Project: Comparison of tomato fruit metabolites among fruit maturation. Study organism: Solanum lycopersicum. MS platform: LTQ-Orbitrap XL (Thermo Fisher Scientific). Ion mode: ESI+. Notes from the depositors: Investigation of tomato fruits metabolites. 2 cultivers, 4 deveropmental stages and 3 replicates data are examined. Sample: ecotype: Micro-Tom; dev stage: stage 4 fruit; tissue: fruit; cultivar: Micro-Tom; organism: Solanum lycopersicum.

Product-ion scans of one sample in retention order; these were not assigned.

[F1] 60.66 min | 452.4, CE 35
<238.7, 3> <434.7, 100> <452.7, 6>

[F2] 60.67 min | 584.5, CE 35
<370.8, 64> <371.9, 4> <566.7, 100>
<567.8, 6> <584.9, 8>

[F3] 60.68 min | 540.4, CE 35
<326.7, 31> <522.7, 100> <523.7, 3>
<534.6, 100> <540.8, 6>

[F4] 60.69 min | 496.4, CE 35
<282.8, 17> <478.7, 100> <479.7, 8>
<496.8, 9>

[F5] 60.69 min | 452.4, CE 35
<238.8, 4> <434.7, 100> <452.7, 3>

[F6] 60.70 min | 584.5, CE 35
<370.8, 66> <371.9, 4> <566.7, 100>
<567.8, 8>

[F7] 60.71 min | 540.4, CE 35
<326.8, 36> <490.8, 2> <522.1, 9>
<522.7, 100> <525.3, 2> <532.9, 2>
<534.6, 100> <536.1, 2>

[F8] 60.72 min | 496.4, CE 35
<282.9, 12> <478.7, 100> <496.6, 6>

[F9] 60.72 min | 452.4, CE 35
<238.8, 4> <434.6, 100> <452.8, 3>

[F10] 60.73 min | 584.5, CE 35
<370.8, 78> <371.9, 5> <566.1, 19>
<566.8, 100> <567.8, 10> <584.8, 15>

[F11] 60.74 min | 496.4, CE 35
<282.8, 13> <478.7, 100> <496.7, 5>

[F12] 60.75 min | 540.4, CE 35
<326.8, 31> <490.9, 2> <522.7, 100>
<525.2, 3> <534.6, 96> <536.0, 3>
<540.7, 2>

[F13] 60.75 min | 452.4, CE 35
<238.9, 3> <434.7, 100>

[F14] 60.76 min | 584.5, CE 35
<370.8, 74> <371.8, 5> <566.7, 100>
<567.9, 11>

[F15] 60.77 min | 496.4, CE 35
<282.8, 11> <478.7, 100> <496.7, 5>

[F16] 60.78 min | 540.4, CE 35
<326.8, 31> <522.2, 10> <522.8, 85>
<534.6, 100> <540.7, 4>

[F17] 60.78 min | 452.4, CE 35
<238.8, 4> <434.7, 100>

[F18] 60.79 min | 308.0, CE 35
<247.8, 28> <249.8, 41> <279.7, 100>

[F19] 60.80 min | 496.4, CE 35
<282.7, 11> <478.7, 100> <479.7, 3>
<496.8, 5>

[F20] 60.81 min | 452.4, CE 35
<238.8, 4> <434.7, 100> <452.7, 2>

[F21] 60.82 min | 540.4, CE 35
<326.8, 23> <522.1, 7> <522.8, 65>
<523.7, 2> <534.6, 100>

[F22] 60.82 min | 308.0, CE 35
<216.1, 7> <248.8, 25> <255.7, 15>
<265.8, 98> <272.2, 26> <287.2, 5>
<289.8, 100> <290.8, 30> <298.7, 7>

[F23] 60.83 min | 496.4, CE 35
<282.8, 10> <478.7, 100> <479.7, 3>
<496.8, 4>

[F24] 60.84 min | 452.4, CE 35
<238.7, 3> <434.6, 100> <452.8, 4>

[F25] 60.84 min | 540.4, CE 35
<326.8, 19> <509.4, 3> <522.7, 62>
<523.8, 3> <534.6, 100> <540.8, 5>

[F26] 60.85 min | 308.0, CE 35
<195.8, 32> <232.0, 87> <280.8, 50>
<290.8, 100>

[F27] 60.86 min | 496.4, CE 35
<282.8, 13> <478.7, 100> <496.7, 5>

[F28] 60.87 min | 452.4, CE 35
<238.8, 3> <434.7, 100>

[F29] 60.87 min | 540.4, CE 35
<326.8, 20> <522.7, 63> <523.7, 3>
<534.6, 100> <540.7, 7>

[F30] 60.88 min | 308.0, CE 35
<272.3, 29> <279.7, 44> <290.2, 100>
<291.0, 52> <305.7, 87>

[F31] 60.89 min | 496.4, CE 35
<282.7, 11> <478.7, 100> <479.7, 4>
<496.8, 7>

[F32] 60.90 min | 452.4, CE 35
<238.7, 3> <434.7, 100> <452.6, 4>

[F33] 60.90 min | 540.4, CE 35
<326.8, 23> <490.9, 2> <522.1, 6>
<522.8, 54> <534.6, 100> <535.7, 3>

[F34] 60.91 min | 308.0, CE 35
<233.9, 11> <266.8, 19> <272.0, 100>
<279.9, 13> <290.0, 63> <298.2, 49>
<299.3, 51>

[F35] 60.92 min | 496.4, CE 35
<282.8, 12> <478.7, 100> <496.7, 4>

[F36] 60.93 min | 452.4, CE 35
<238.8, 4> <434.7, 100> <452.7, 5>

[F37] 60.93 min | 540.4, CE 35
<326.7, 19> <522.1, 7> <522.8, 48>
<534.6, 100> <535.6, 4> <540.7, 4>

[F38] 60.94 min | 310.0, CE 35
<251.9, 46> <281.7, 61> <282.7, 100>
<292.7, 27>

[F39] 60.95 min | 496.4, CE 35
<282.7, 12> <478.2, 11> <478.8, 100>
<496.7, 5>

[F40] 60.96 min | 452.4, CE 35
<238.8, 3> <434.1, 13> <434.7, 100>
<452.8, 4>

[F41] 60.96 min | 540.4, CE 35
<326.8, 17> <522.7, 46> <523.7, 3>
<525.2, 2> <534.6, 100> <535.5, 3>
<536.8, 2> <540.8, 4>

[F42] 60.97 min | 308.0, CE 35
<272.1, 36> <290.7, 100> <291.7, 38>

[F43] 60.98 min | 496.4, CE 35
<282.8, 11> <478.8, 100> <496.7, 6>

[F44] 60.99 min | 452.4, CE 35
<238.7, 3> <434.7, 100> <452.7, 3>

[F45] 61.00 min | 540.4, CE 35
<326.8, 16> <522.8, 44> <523.8, 2>
<534.5, 100> <535.7, 4>

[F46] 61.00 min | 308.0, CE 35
<280.9, 27> <290.7, 100> <291.4, 24>

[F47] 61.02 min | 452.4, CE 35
<238.8, 2> <434.7, 100>

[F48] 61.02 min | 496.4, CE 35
<282.8, 11> <478.7, 100> <479.7, 4>
<496.8, 3>

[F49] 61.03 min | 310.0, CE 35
<256.8, 49> <291.8, 59> <297.7, 100>

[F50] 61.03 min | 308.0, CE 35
<265.9, 32> <289.9, 92> <290.8, 100>
<298.9, 69>

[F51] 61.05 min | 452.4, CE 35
<238.8, 3> <434.7, 100> <452.8, 3>

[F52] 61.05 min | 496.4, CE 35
<282.8, 11> <478.7, 100> <479.8, 3>
<496.7, 7>

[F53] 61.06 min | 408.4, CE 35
<390.6, 100>

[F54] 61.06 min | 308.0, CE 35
<211.8, 7> <272.9, 27> <289.7, 100>
<290.7, 46>

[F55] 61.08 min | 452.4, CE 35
<238.8, 3> <434.7, 100> <452.6, 3>

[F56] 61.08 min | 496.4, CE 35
<282.8, 11> <478.7, 100> <479.8, 4>
<496.8, 9>

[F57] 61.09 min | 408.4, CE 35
<390.2, 19> <390.8, 100> <408.7, 23>

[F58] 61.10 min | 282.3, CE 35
<281.8, 100> <282.7, 5>

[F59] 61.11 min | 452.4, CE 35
<238.8, 2> <434.7, 100>

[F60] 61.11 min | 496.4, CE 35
<282.7, 11> <478.1, 9> <478.7, 100>
<496.7, 7>
